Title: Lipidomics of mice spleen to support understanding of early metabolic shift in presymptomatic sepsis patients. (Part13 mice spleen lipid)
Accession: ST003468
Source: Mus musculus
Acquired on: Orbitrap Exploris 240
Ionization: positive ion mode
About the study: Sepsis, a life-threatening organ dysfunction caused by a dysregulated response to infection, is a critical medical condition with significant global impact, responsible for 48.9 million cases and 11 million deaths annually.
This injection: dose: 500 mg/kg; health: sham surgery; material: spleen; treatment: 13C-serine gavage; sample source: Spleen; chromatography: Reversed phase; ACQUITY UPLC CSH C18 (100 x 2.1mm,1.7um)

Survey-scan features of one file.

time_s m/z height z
849 1203.227 1.6e6 -
849 1202.225 1.2e6 -
849 709.515 1.2e6 -
849 685.436 1.2e6 -
849 1354.254 9.8e5 1
849 1295.289 8.8e5 1
849 1253.332 7.4e5 1
849 1294.287 5.5e5 -
849 1312.301 4.8e5 -
849 1252.330 4.7e5 -
849 368.425 3.9e5 -
849 1162.187 3.5e5 -
849 836.635 3.3e5 -
849 1348.156 3.1e5 -
850 1224.302 3.4e6 -
850 1323.323 2.3e6 -
850 770.258 1.2e6 -
850 771.259 1.0e6 1
850 854.699 9.5e5 -
851 888.303 2.4e6 1
851 844.679 2.0e6 1
851 1283.366 1.9e6 1
851 565.567 5.3e5 -
851 1147.335 4.0e5 -
851 765.577 8.0e5 -
851 995.257 7.8e5 -
851 1446.378 6.0e5 1
851 684.203 5.5e5 -
852 758.258 2.6e6 1
852 1067.643 1.4e6 1
852 355.070 1.3e6 1
852 1388.290 1.1e6 -
852 1347.373 7.5e5 -
852 818.664 7.2e5 1
852 1130.348 7.1e5 -
852 1269.342 4.5e5 -
853 1295.522 3.3e6 1
853 1280.365 2.7e6 1
853 1140.733 2.6e6 1
853 1296.623 2.1e6 -
